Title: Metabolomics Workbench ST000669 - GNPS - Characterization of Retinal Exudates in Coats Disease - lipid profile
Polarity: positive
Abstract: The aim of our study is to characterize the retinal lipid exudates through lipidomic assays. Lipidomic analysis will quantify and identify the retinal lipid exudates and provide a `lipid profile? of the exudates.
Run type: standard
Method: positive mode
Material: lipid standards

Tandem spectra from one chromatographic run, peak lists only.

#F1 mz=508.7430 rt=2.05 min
86.094[137], 104.106[387], 184.075[1000], 370.858[122], 379.157[164]
454.790[539], 490.337[280], 490.848[373], 491.299[140], 491.474[187]
492.338[280]

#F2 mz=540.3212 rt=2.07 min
89.061[36], 104.106[132], 133.088[67], 177.112[31], 184.072[40]
203.006[52], 262.084[52], 309.207[26], 327.206[111], 372.968[121]
390.983[23], 436.258[91], 473.266[48], 488.771[29], 489.229[32]
492.273[58], 510.775[79], 523.090[27], 523.130[53], 523.418[97]
532.333[138], 540.320[1000]

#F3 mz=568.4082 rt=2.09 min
104.107[31], 184.073[151], 492.344[64], 510.355[1000], 568.407[106]

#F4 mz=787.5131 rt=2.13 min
104.107[47], 473.262[274], 474.264[95], 516.362[25], 532.338[1000]
533.341[513], 534.326[57], 535.354[50], 787.519[304]

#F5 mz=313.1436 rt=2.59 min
91.056[606], 121.029[22], 149.023[1000], 205.088[292], 234.896[46]
271.936[43], 289.949[31], 296.194[42], 313.145[246]

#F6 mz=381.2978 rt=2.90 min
154.931[21], 172.943[112], 200.974[10], 214.954[26], 214.990[30]
216.939[10], 216.951[10], 218.947[8], 233.001[16], 234.945[5]
240.986[18], 260.958[163], 261.022[5], 276.990[11], 278.969[25]
298.957[10], 320.953[8], 320.981[10], 321.000[6], 364.319[6]
381.297[1000]

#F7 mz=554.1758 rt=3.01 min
73.048[26], 207.032[89], 223.063[269], 225.043[25], 266.999[193]
281.051[229], 285.009[26], 297.082[59], 341.018[35], 355.070[692]
371.101[1000], 429.088[24], 445.119[26], 519.138[48], 537.149[76]
554.177[186]

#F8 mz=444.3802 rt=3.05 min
59.062[666], 89.063[26], 102.126[45], 121.064[34], 132.141[47]
133.087[59], 165.093[33], 209.117[28], 309.200[117], 310.215[220]
315.181[128], 328.229[74], 329.305[35], 354.243[37], 358.019[52]
384.249[103], 409.257[71], 427.250[24], 427.267[24], 427.305[266]
427.360[32], 444.380[1000]

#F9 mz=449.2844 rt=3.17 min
59.062[651], 104.992[99], 315.226[48], 356.073[23], 367.281[1000]
375.224[41], 375.249[46], 389.266[247], 449.284[471]

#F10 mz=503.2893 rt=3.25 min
309.210[645], 310.211[22], 323.226[27], 327.220[136], 383.246[113]
441.206[20], 443.267[1000], 444.270[41], 461.279[32], 503.294[43]

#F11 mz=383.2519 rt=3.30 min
59.062[39], 88.114[27], 98.977[36], 112.924[31], 130.933[93]
158.996[24], 172.943[95], 172.979[47], 198.962[20], 218.949[64]
236.938[37], 256.966[100], 257.003[46], 309.211[847], 322.989[384]
323.225[246], 327.221[213], 339.002[168], 341.004[71], 341.236[62]
357.010[59], 383.254[1000]

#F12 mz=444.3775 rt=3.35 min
59.062[380], 88.114[28], 100.110[66], 102.130[51], 121.062[31]
177.108[24], 309.215[311], 310.215[1000], 311.215[42], 315.178[259]
328.219[176], 328.233[85], 329.307[54], 340.003[33], 346.224[44]
384.238[66], 384.255[150], 409.244[48], 409.379[48], 427.305[375]
427.380[61], 444.379[311]

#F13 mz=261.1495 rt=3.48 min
54.987[36], 98.975[1000], 99.979[273], 140.001[255], 141.006[203]
141.039[29], 158.011[21], 158.996[342], 159.032[113], 159.999[285]
160.036[147], 177.007[31], 178.007[27], 200.020[59], 200.061[33]
201.027[106], 201.066[106], 220.060[49]

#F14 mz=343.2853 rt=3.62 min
59.064[120], 101.024[1000], 105.033[161], 113.132[117], 119.032[393]
150.130[77], 162.992[120], 163.077[960], 222.898[70], 227.177[118]
231.158[95], 231.170[71], 240.233[121], 241.990[500], 254.949[75]
260.953[557], 266.079[102], 280.947[79], 283.041[105], 301.989[82]
325.210[282], 343.286[174]

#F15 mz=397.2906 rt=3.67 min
59.083[7], 88.113[19], 155.033[200], 173.042[235], 216.949[77]
256.965[87], 260.922[15], 274.942[11], 276.949[38], 276.973[11]
277.101[8], 285.168[281], 303.177[31], 317.007[32], 318.855[20]
323.225[24], 337.102[29], 337.241[17], 338.973[46], 397.292[1000]

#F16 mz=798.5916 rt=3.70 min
113.133[25], 149.023[257], 167.034[79], 261.147[38], 279.158[119]
391.284[1000], 408.313[32], 798.587[78]

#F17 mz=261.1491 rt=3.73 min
54.990[40], 98.975[1000], 99.979[290], 116.985[26], 140.003[138]
141.006[174], 141.041[36], 158.994[185], 159.033[126], 159.999[261]
160.036[144], 177.000[48], 177.042[56], 178.046[24], 200.016[34]
201.028[110], 201.056[123], 201.095[21], 219.064[31], 220.025[22]
220.055[111], 220.094[35]

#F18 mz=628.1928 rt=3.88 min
73.048[24], 207.032[64], 223.063[227], 241.075[29], 266.999[199]
281.051[194], 285.010[25], 297.083[79], 341.019[186], 355.071[910]
371.101[1000], 389.113[21], 429.089[149], 445.120[272], 593.158[73]
611.168[57], 628.195[570]

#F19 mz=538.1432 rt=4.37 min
191.003[21], 207.032[386], 209.011[33], 223.063[1000], 225.042[106]
281.051[806], 297.083[108], 299.062[265], 326.968[25], 415.036[46]
431.066[44], 503.107[90], 521.117[387], 538.146[297]

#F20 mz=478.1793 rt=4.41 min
73.048[30], 88.113[1000], 207.032[133], 221.084[150], 223.064[187]
225.042[33], 265.020[31], 266.999[209], 281.051[491], 285.009[25]
297.082[229], 299.061[43], 355.070[550], 371.101[722], 461.155[32]
478.176[159]

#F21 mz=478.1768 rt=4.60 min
88.113[1000], 207.032[34], 221.082[38], 223.063[47], 266.998[52]
281.052[124], 297.083[56], 355.070[129], 371.101[173], 478.175[43]

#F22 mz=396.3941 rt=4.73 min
59.062[1000], 59.084[47], 88.113[21], 379.220[33], 379.338[33]
396.395[418]

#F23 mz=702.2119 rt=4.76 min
73.048[17], 147.065[17], 149.045[19], 207.031[33], 223.062[141]
267.000[99], 281.051[168], 297.082[106], 299.061[27], 315.094[29]
341.018[278], 355.070[635], 359.028[22], 371.102[623], 429.089[462]
445.119[450], 463.131[27], 519.138[33], 651.149[24], 667.174[145]
685.188[31], 702.212[1000]

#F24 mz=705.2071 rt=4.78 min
223.063[54], 224.064[60], 342.018[75], 343.017[71], 344.012[49]
355.068[103], 356.069[128], 357.070[141], 358.069[130], 371.100[97]
372.101[166], 373.100[182], 374.100[125], 430.089[70], 431.084[109]
432.087[141], 446.122[113], 447.118[121], 448.121[162], 670.157[89]
670.180[59], 705.208[1000]

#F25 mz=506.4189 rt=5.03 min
88.113[1000], 116.143[115], 506.420[536]

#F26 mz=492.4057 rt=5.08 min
60.083[20], 102.128[1000], 251.046[45], 307.108[68], 363.173[161]
419.236[107], 475.296[210], 492.404[292]

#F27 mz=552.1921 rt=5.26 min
73.048[27], 191.002[31], 207.033[441], 209.012[26], 221.084[33]
223.063[1000], 225.042[130], 265.021[41], 266.998[107], 281.052[707]
297.084[66], 299.060[57], 313.113[201], 341.019[297], 355.069[499]
359.030[40], 371.101[341], 429.088[450], 445.119[677], 535.170[164]
552.195[414]

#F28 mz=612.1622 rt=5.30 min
207.032[141], 223.064[306], 225.043[35], 265.021[26], 267.000[72]
281.051[1000], 297.083[631], 299.062[184], 355.070[954], 371.101[60]
373.083[90], 400.985[82], 487.056[45], 489.057[80], 505.084[117]
577.133[20], 595.136[217], 612.164[731]

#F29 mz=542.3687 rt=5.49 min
196.976[62], 209.013[30], 212.970[33], 222.990[77], 225.006[351]
235.027[123], 237.043[40], 241.000[116], 243.015[86], 253.036[152]
271.046[57], 477.285[59], 495.282[25], 495.302[92], 507.334[1000]
524.361[45], 525.342[268], 542.373[749]

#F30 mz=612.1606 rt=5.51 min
207.032[114], 223.064[300], 225.046[43], 267.001[111], 281.052[795]
297.083[403], 299.061[177], 341.018[31], 355.070[813], 357.073[36]
371.104[143], 373.078[57], 400.984[64], 415.035[36], 457.008[41]
475.006[58], 487.060[109], 489.046[51], 505.085[65], 577.129[32]
595.146[294], 612.166[1000]

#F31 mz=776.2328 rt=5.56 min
207.029[20], 223.063[73], 266.999[74], 281.051[123], 285.008[14]
297.084[55], 299.062[24], 315.093[16], 341.016[131], 355.069[419]
359.029[34], 371.103[409], 389.107[29], 415.043[32], 429.087[212]
445.120[206], 503.106[129], 519.137[47], 579.094[21], 741.149[16]
741.197[104], 776.225[1000]

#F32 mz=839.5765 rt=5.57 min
579.533[1000], 822.546[112], 839.569[138]

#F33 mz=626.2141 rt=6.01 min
147.065[52], 207.033[93], 221.084[52], 223.063[187], 265.019[37]
266.999[45], 281.052[1000], 297.083[401], 299.063[108], 313.114[96]
341.018[127], 355.071[150], 369.122[207], 371.100[53], 387.134[45]
415.036[39], 429.089[222], 445.121[148], 503.105[52], 519.139[336]
609.188[47], 626.215[628]

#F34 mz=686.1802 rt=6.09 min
207.033[39], 223.064[111], 225.043[17], 266.999[77], 281.051[234]
297.082[100], 299.060[23], 341.017[58], 355.070[683], 371.101[452]
373.080[53], 400.985[17], 429.090[142], 447.101[16], 475.003[19]
563.073[40], 579.104[58], 651.148[22], 669.155[58], 686.182[1000]

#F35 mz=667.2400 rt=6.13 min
59.063[279], 59.082[50], 89.059[8], 155.070[17], 156.081[8]
173.080[18], 217.108[23], 372.990[17], 413.268[9], 415.050[39]
536.946[21], 544.899[10], 570.422[32], 570.458[11], 579.029[43]
606.295[22], 650.282[43], 650.311[182], 665.252[40], 667.242[1000]

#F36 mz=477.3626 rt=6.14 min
59.065[1000], 149.021[955], 222.795[236], 222.901[315], 227.176[239]
249.078[333], 380.339[309]

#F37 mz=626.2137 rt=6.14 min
73.048[27], 147.065[21], 207.032[79], 221.082[30], 223.063[211]
225.042[20], 266.999[169], 281.050[420], 285.011[26], 297.081[121]
299.059[36], 341.019[219], 355.070[772], 359.031[23], 369.121[33]
371.100[892], 429.090[277], 445.118[377], 503.116[46], 519.144[76]
626.214[1000]

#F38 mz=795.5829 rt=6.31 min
579.534[1000], 778.557[144], 795.577[142]

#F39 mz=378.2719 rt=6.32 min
69.071[51], 88.110[19], 98.976[41], 162.941[240], 185.085[28]
256.965[311], 257.958[131], 257.969[65], 264.269[149], 264.279[66]
274.976[34], 318.014[146], 343.214[113], 369.270[470], 378.272[1000]

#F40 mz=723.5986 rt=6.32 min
184.075[9], 510.515[21], 516.497[9], 534.527[12], 540.532[101]
664.517[260], 723.595[1000]

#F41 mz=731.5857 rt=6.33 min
540.535[143], 556.502[148], 664.524[234], 680.500[288], 681.484[26]
722.587[28], 723.601[1000], 724.602[30], 731.588[452]

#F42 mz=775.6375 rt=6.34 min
184.074[266], 717.586[1000], 775.645[111]

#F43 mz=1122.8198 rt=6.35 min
556.501[24], 680.490[101], 739.570[600], 740.554[32], 740.579[75]
909.546[71], 910.555[19], 1025.808[20], 1122.827[1000]

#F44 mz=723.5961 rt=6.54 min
510.525[19], 516.514[10], 534.526[13], 540.532[144], 664.524[289]
723.596[1000]

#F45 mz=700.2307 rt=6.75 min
147.065[30], 207.031[26], 221.084[84], 223.064[64], 267.000[111]
281.050[211], 297.084[63], 299.059[26], 341.018[116], 355.070[686]
369.121[43], 371.101[646], 400.983[117], 415.038[85], 429.089[140]
445.120[177], 489.055[91], 503.110[49], 519.139[64], 577.124[152]
593.157[581], 700.232[1000]

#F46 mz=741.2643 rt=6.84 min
59.062[234], 413.268[20], 433.213[10], 557.517[44], 558.524[106]
579.540[12], 682.469[52], 741.256[1000]

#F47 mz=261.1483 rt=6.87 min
54.989[69], 71.954[40], 98.976[1000], 99.979[399], 140.001[339]
141.005[249], 141.040[47], 142.032[40], 158.998[378], 159.019[25]
159.034[138], 160.000[210], 160.036[240], 176.937[27], 177.042[27]
178.013[27], 200.025[75], 200.052[47], 201.025[137], 201.066[113]
220.064[89], 220.088[49]

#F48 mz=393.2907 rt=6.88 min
57.072[32], 71.087[63], 72.091[34], 113.130[23], 114.133[24]
121.028[44], 149.023[992], 150.028[958], 151.029[662], 167.035[91]
168.038[126], 169.036[97], 194.909[24], 263.150[46], 280.163[134]
281.167[43], 393.294[1000]

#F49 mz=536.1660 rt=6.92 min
147.065[125], 149.044[34], 221.083[87], 257.966[19], 265.022[51]
281.051[860], 299.063[117], 326.969[169], 341.016[112], 415.039[325]
503.109[277], 519.142[206], 536.164[1000]

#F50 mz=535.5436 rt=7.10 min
252.268[94], 253.271[81], 264.268[1000], 265.271[994], 271.284[26]
282.280[118], 283.282[134], 505.519[58], 517.519[233], 533.822[33]

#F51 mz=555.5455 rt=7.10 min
253.273[47], 254.275[31], 264.268[184], 265.272[346], 266.275[255]
267.278[145], 282.286[24], 283.279[62], 284.282[44], 507.524[42]
519.522[65], 535.523[69], 536.506[25], 537.534[1000], 555.543[42]

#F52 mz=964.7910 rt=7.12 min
413.265[200], 574.516[1000], 964.791[442]

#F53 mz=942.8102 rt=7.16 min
264.269[115], 516.513[62], 534.524[1000], 552.534[506], 942.810[35]

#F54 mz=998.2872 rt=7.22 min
207.033[7], 221.085[13], 223.059[14], 266.998[19], 281.050[52]
295.103[7], 297.084[20], 299.052[7], 341.018[60], 355.070[193]
371.102[223], 415.041[13], 429.089[152], 445.120[127], 503.111[69]
519.137[34], 574.511[20], 593.165[9], 651.160[8], 963.253[103]
995.120[7], 998.286[1000]

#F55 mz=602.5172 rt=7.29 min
88.113[780], 212.118[61], 602.514[1000]

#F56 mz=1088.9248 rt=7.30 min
537.394[1000], 574.514[204], 1088.917[390]

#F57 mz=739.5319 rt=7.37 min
290.934[6], 445.193[14], 543.185[40], 556.502[68], 568.206[17]
579.532[227], 580.550[14], 586.216[83], 629.267[14], 679.507[11]
680.495[121], 715.442[6], 718.003[21], 739.534[1000]

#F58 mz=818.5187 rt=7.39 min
445.202[59], 488.250[24], 715.454[199], 758.501[1000], 776.511[80]
818.520[347]

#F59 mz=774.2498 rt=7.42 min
147.064[12], 207.033[15], 221.085[15], 223.064[43], 267.000[65]
281.049[98], 297.079[59], 326.964[11], 341.017[132], 355.070[422]
371.101[426], 415.018[14], 429.088[108], 445.119[251], 503.100[38]
517.156[12], 519.143[51], 577.135[20], 593.142[14], 651.147[13]
667.179[16], 774.252[1000]

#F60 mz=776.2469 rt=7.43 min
267.997[34], 281.050[92], 297.080[40], 341.016[64], 342.016[68]
343.024[35], 355.073[187], 356.072[109], 357.066[127], 371.103[179]
372.102[114], 373.099[149], 429.087[57], 431.089[108], 445.116[70]
446.121[114], 447.121[123], 521.147[38], 669.158[41], 716.457[195]
758.505[38], 776.246[1000]

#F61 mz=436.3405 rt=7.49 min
127.148[143], 139.107[85], 149.021[1000], 167.034[146], 256.960[58]
257.960[87], 271.978[60], 275.162[270], 391.278[725], 419.317[547]

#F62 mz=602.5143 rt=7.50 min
88.075[24], 88.113[740], 212.115[157], 455.342[59], 483.376[31]
602.515[1000]

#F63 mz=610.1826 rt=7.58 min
73.047[12], 147.065[15], 221.084[94], 266.999[99], 281.052[107]
285.010[14], 326.965[24], 355.070[512], 371.100[21], 400.987[52]
415.037[43], 489.057[26], 577.126[19], 593.152[12], 610.183[1000]
